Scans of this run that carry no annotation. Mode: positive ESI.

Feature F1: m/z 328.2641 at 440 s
|| # || m/z (Th) || int [%] ||
|| 1 || 98.9888 || 5 ||
|| 2 || 159.0672 || 42 ||
|| 3 || 160.0744 || 5 ||
|| 4 || 172.0764 || 24 ||
|| 5 || 173.0831 || 10 ||
|| 6 || 184.0761 || 28 ||
|| 7 || 185.0822 || 17 ||
|| 8 || 186.0921 || 10 ||
|| 9 || 326.2480 || 68 ||
|| 10 || 328.2628 || 100 ||

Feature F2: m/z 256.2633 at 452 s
|| # || m/z (Th) || int [%] ||
|| 1 || 98.9755 || 16 ||
|| 2 || 104.0476 || 5 ||
|| 3 || 130.0647 || 5 ||
|| 4 || 146.0603 || 21 ||
|| 5 || 147.0673 || 28 ||
|| 6 || 175.0620 || 100 ||
|| 7 || 176.0685 || 12 ||
|| 8 || 186.0568 || 11 ||
|| 9 || 188.0707 || 11 ||
|| 10 || 189.0774 || 10 ||

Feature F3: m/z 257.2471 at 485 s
|| # || m/z (Th) || int [%] ||
|| 1 || 146.0595 || 29 ||
|| 2 || 147.0677 || 30 ||
|| 3 || 148.0731 || 6 ||
|| 4 || 159.0651 || 7 ||
|| 5 || 174.0544 || 6 ||
|| 6 || 175.0626 || 100 ||
|| 7 || 176.0667 || 19 ||
|| 8 || 186.0557 || 19 ||
|| 9 || 188.0719 || 36 ||
|| 10 || 189.0743 || 11 ||

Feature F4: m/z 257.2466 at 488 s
|| # || m/z (Th) || int [%] ||
|| 1 || 95.0845 || 3 ||
|| 2 || 98.9760 || 4 ||
|| 3 || 146.0602 || 7 ||
|| 4 || 147.0693 || 22 ||
|| 5 || 148.0713 || 4 ||
|| 6 || 175.0624 || 100 ||
|| 7 || 176.0681 || 11 ||
|| 8 || 186.0556 || 13 ||
|| 9 || 188.0700 || 14 ||
|| 10 || 189.0747 || 8 ||

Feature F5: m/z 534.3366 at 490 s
|| # || m/z (Th) || int [%] ||
|| 1 || 251.0504 || 11 ||
|| 2 || 282.2788 || 24 ||
|| 3 || 307.1104 || 37 ||
|| 4 || 308.1123 || 11 ||
|| 5 || 363.1732 || 76 ||
|| 6 || 364.1759 || 14 ||
|| 7 || 419.2342 || 11 ||
|| 8 || 441.2148 || 23 ||
|| 9 || 497.2797 || 100 ||
|| 10 || 498.2848 || 33 ||

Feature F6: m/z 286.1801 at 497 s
|| # || m/z (Th) || int [%] ||
|| 1 || 146.0591 || 41 ||
|| 2 || 147.0688 || 38 ||
|| 3 || 174.0592 || 12 ||
|| 4 || 175.0616 || 77 ||
|| 5 || 176.0692 || 14 ||
|| 6 || 186.0552 || 100 ||
|| 7 || 188.0688 || 47 ||
|| 8 || 189.0766 || 16 ||
|| 9 || 202.0865 || 16 ||
|| 10 || 286.1809 || 51 ||

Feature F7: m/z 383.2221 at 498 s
|| # || m/z (Th) || int [%] ||
|| 1 || 85.0715 || 56 ||
|| 2 || 105.0682 || 35 ||
|| 3 || 112.0869 || 37 ||
|| 4 || 134.9992 || 50 ||
|| 5 || 135.0232 || 37 ||
|| 6 || 146.0817 || 40 ||
|| 7 || 172.0742 || 45 ||
|| 8 || 173.0821 || 73 ||
|| 9 || 176.0938 || 39 ||
|| 10 || 324.3277 || 100 ||

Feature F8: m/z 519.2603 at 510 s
|| # || m/z (Th) || int [%] ||
|| 1 || 176.0684 || 5 ||
|| 2 || 182.8892 || 5 ||
|| 3 || 202.0382 || 5 ||
|| 4 || 211.0908 || 6 ||
|| 5 || 213.0486 || 5 ||
|| 6 || 247.1199 || 5 ||
|| 7 || 268.2636 || 5 ||
|| 8 || 307.1062 || 7 ||
|| 9 || 363.1726 || 11 ||
|| 10 || 519.2607 || 100 ||

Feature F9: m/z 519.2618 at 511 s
|| # || m/z (Th) || int [%] ||
|| 1 || 135.0047 || 5 ||
|| 2 || 151.0824 || 7 ||
|| 3 || 154.1283 || 5 ||
|| 4 || 204.0887 || 5 ||
|| 5 || 233.0724 || 5 ||
|| 6 || 307.1068 || 7 ||
|| 7 || 417.9447 || 5 ||
|| 8 || 475.2969 || 7 ||
|| 9 || 517.3668 || 9 ||
|| 10 || 519.2618 || 100 ||

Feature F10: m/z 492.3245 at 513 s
|| # || m/z (Th) || int [%] ||
|| 1 || 104.9940 || 18 ||
|| 2 || 135.0041 || 19 ||
|| 3 || 143.0212 || 11 ||
|| 4 || 251.0479 || 54 ||
|| 5 || 307.1086 || 77 ||
|| 6 || 308.1166 || 20 ||
|| 7 || 363.1709 || 100 ||
|| 8 || 364.1774 || 20 ||
|| 9 || 377.1916 || 19 ||
|| 10 || 419.2386 || 37 ||

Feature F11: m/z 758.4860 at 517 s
|| # || m/z (Th) || int [%] ||
|| 1 || 184.0721 || 100 ||
|| 2 || 203.0930 || 14 ||
|| 3 || 219.1738 || 41 ||
|| 4 || 351.1436 || 99 ||
|| 5 || 352.1476 || 20 ||
|| 6 || 407.2084 || 33 ||
|| 7 || 457.1857 || 40 ||
|| 8 || 458.1900 || 15 ||
|| 9 || 463.2699 || 14 ||
|| 10 || 513.2519 || 14 ||

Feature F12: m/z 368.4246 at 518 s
|| # || m/z (Th) || int [%] ||
|| 1 || 71.0857 || 2 ||
|| 2 || 85.1036 || 3 ||
|| 3 || 86.0999 || 3 ||
|| 4 || 87.0902 || 3 ||
|| 5 || 203.0530 || 3 ||
|| 6 || 268.2650 || 6 ||
|| 7 || 269.2666 || 4 ||
|| 8 || 324.3251 || 18 ||
|| 9 || 325.3256 || 3 ||
|| 10 || 368.4241 || 100 ||

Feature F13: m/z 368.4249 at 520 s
|| # || m/z (Th) || int [%] ||
|| 1 || 80.9480 || 2 ||
|| 2 || 124.9431 || 3 ||
|| 3 || 135.1164 || 2 ||
|| 4 || 157.0818 || 2 ||
|| 5 || 201.1283 || 3 ||
|| 6 || 235.0908 || 2 ||
|| 7 || 268.2641 || 5 ||
|| 8 || 324.3255 || 42 ||
|| 9 || 325.3301 || 7 ||
|| 10 || 368.4244 || 100 ||

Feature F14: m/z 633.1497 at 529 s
|| # || m/z (Th) || int [%] ||
|| 1 || 207.0303 || 15 ||
|| 2 || 223.0625 || 29 ||
|| 3 || 268.0011 || 13 ||
|| 4 || 282.0459 || 9 ||
|| 5 || 344.0164 || 9 ||
|| 6 || 355.0673 || 27 ||
|| 7 || 356.0730 || 20 ||
|| 8 || 371.0988 || 8 ||
|| 9 || 511.8808 || 7 ||
|| 10 || 633.1518 || 100 ||

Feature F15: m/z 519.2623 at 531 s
|| # || m/z (Th) || int [%] ||
|| 1 || 89.0611 || 4 ||
|| 2 || 100.1175 || 3 ||
|| 3 || 137.0836 || 3 ||
|| 4 || 138.0974 || 4 ||
|| 5 || 201.0523 || 4 ||
|| 6 || 283.1176 || 4 ||
|| 7 || 307.1110 || 6 ||
|| 8 || 363.1760 || 8 ||
|| 9 || 517.3531 || 4 ||
|| 10 || 519.2620 || 100 ||

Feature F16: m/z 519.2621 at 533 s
|| # || m/z (Th) || int [%] ||
|| 1 || 97.1002 || 5 ||
|| 2 || 135.0042 || 7 ||
|| 3 || 183.0812 || 4 ||
|| 4 || 195.0992 || 4 ||
|| 5 || 224.8991 || 4 ||
|| 6 || 317.9179 || 4 ||
|| 7 || 363.1743 || 5 ||
|| 8 || 364.1783 || 4 ||
|| 9 || 517.3719 || 5 ||
|| 10 || 519.2596 || 100 ||

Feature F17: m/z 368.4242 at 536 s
|| # || m/z (Th) || int [%] ||
|| 1 || 99.1178 || 3 ||
|| 2 || 184.8884 || 3 ||
|| 3 || 203.0541 || 4 ||
|| 4 || 204.0583 || 3 ||
|| 5 || 240.2296 || 4 ||
|| 6 || 268.2644 || 3 ||
|| 7 || 324.3231 || 28 ||
|| 8 || 325.3280 || 6 ||
|| 9 || 337.1366 || 3 ||
|| 10 || 368.4242 || 100 ||

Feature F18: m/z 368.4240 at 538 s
|| # || m/z (Th) || int [%] ||
|| 1 || 90.9788 || 4 ||
|| 2 || 101.0598 || 2 ||
|| 3 || 135.0031 || 3 ||
|| 4 || 150.0722 || 3 ||
|| 5 || 174.0107 || 2 ||
|| 6 || 203.0508 || 4 ||
|| 7 || 268.2619 || 9 ||
|| 8 || 324.3236 || 21 ||
|| 9 || 325.3322 || 13 ||
|| 10 || 368.4236 || 100 ||

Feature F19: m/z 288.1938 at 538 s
|| # || m/z (Th) || int [%] ||
|| 1 || 124.0910 || 6 ||
|| 2 || 146.0612 || 12 ||
|| 3 || 147.0691 || 9 ||
|| 4 || 175.0627 || 100 ||
|| 5 || 176.0691 || 8 ||
|| 6 || 186.0556 || 62 ||
|| 7 || 188.0693 || 24 ||
|| 8 || 189.0780 || 9 ||
|| 9 || 286.1788 || 21 ||
|| 10 || 288.1956 || 62 ||

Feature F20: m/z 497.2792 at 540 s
|| # || m/z (Th) || int [%] ||
|| 1 || 89.0893 || 8 ||
|| 2 || 132.9881 || 11 ||
|| 3 || 135.0051 || 12 ||
|| 4 || 159.0352 || 12 ||
|| 5 || 162.9084 || 7 ||
|| 6 || 212.2363 || 8 ||
|| 7 || 219.0583 || 7 ||
|| 8 || 308.1093 || 10 ||
|| 9 || 441.2180 || 14 ||
|| 10 || 497.2783 || 100 ||

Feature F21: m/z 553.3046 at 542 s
|| # || m/z (Th) || int [%] ||
|| 1 || 223.0591 || 9 ||
|| 2 || 298.3495 || 8 ||
|| 3 || 311.2982 || 6 ||
|| 4 || 378.2096 || 4 ||
|| 5 || 413.2635 || 13 ||
|| 6 || 473.3476 || 4 ||
|| 7 || 493.0605 || 5 ||
|| 8 || 550.6268 || 100 ||
|| 9 || 551.6274 || 55 ||
|| 10 || 553.3054 || 67 ||

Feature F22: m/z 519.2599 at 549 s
|| # || m/z (Th) || int [%] ||
|| 1 || 135.0034 || 6 ||
|| 2 || 166.9317 || 6 ||
|| 3 || 173.0796 || 7 ||
|| 4 || 176.0664 || 8 ||
|| 5 || 242.8447 || 8 ||
|| 6 || 253.1907 || 6 ||
|| 7 || 363.1727 || 7 ||
|| 8 || 481.2880 || 14 ||
|| 9 || 517.3676 || 7 ||
|| 10 || 519.2606 || 100 ||

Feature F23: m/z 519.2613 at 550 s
|| # || m/z (Th) || int [%] ||
|| 1 || 86.0955 || 5 ||
|| 2 || 139.0538 || 5 ||
|| 3 || 140.0710 || 5 ||
|| 4 || 157.0975 || 6 ||
|| 5 || 275.0310 || 5 ||
|| 6 || 323.1610 || 5 ||
|| 7 || 359.1802 || 5 ||
|| 8 || 363.1702 || 8 ||
|| 9 || 517.3427 || 7 ||
|| 10 || 519.2585 || 100 ||

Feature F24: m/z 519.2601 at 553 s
|| # || m/z (Th) || int [%] ||
|| 1 || 135.0061 || 3 ||
|| 2 || 150.0124 || 3 ||
|| 3 || 243.1304 || 4 ||
|| 4 || 260.9601 || 3 ||
|| 5 || 277.1003 || 3 ||
|| 6 || 318.1762 || 3 ||
|| 7 || 364.1690 || 3 ||
|| 8 || 482.2851 || 3 ||
|| 9 || 516.4005 || 6 ||
|| 10 || 519.2629 || 100 ||

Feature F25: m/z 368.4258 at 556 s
|| # || m/z (Th) || int [%] ||
|| 1 || 98.1063 || 2 ||
|| 2 || 105.9979 || 2 ||
|| 3 || 203.0552 || 4 ||
|| 4 || 266.9954 || 3 ||
|| 5 || 268.2611 || 6 ||
|| 6 || 312.3252 || 3 ||
|| 7 || 324.3277 || 38 ||
|| 8 || 325.3281 || 10 ||
|| 9 || 365.1025 || 4 ||
|| 10 || 368.4247 || 100 ||

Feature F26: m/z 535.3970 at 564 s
|| # || m/z (Th) || int [%] ||
|| 1 || 223.1323 || 23 ||
|| 2 || 281.2972 || 20 ||
|| 3 || 282.2787 || 100 ||
|| 4 || 283.2851 || 12 ||
|| 5 || 299.3065 || 34 ||
|| 6 || 307.1099 || 11 ||
|| 7 || 363.1757 || 32 ||
|| 8 || 497.2768 || 31 ||
|| 9 || 498.2795 || 23 ||
|| 10 || 535.3959 || 87 ||

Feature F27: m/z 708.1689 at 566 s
|| # || m/z (Th) || int [%] ||
|| 1 || 120.9648 || 15 ||
|| 2 || 135.0042 || 12 ||
|| 3 || 164.0078 || 11 ||
|| 4 || 223.0756 || 13 ||
|| 5 || 266.9995 || 15 ||
|| 6 || 281.0517 || 14 ||
|| 7 || 356.0719 || 19 ||
|| 8 || 358.0664 || 12 ||
|| 9 || 669.4473 || 12 ||
|| 10 || 708.1693 || 100 ||

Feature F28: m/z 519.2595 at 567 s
|| # || m/z (Th) || int [%] ||
|| 1 || 107.9657 || 4 ||
|| 2 || 135.0047 || 4 ||
|| 3 || 183.1168 || 3 ||
|| 4 || 186.8920 || 3 ||
|| 5 || 298.3479 || 5 ||
|| 6 || 405.9805 || 5 ||
|| 7 || 421.2384 || 4 ||
|| 8 || 515.4064 || 4 ||
|| 9 || 517.3397 || 4 ||
|| 10 || 519.2613 || 100 ||

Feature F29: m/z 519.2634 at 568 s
|| # || m/z (Th) || int [%] ||
|| 1 || 109.1002 || 3 ||
|| 2 || 144.9482 || 4 ||
|| 3 || 184.8902 || 3 ||
|| 4 || 193.0178 || 4 ||
|| 5 || 227.1241 || 3 ||
|| 6 || 243.1371 || 3 ||
|| 7 || 262.1191 || 4 ||
|| 8 || 270.3224 || 4 ||
|| 9 || 517.3749 || 5 ||
|| 10 || 519.2611 || 100 ||

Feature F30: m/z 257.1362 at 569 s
|| # || m/z (Th) || int [%] ||
|| 1 || 105.0568 || 4 ||
|| 2 || 133.0527 || 6 ||
|| 3 || 146.0601 || 15 ||
|| 4 || 147.0666 || 19 ||
|| 5 || 148.0724 || 6 ||
|| 6 || 175.0630 || 100 ||
|| 7 || 176.0692 || 13 ||
|| 8 || 186.0532 || 14 ||
|| 9 || 188.0721 || 10 ||
|| 10 || 189.0735 || 6 ||

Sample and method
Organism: Pseudomonas aeruginosa
Mass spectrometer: maXis
This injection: method: Bruker maXis LC-MS/MS; strain: PA14
Study: MIMB Feature Based Molecular Networking for Metabolite Annotation Sample Data
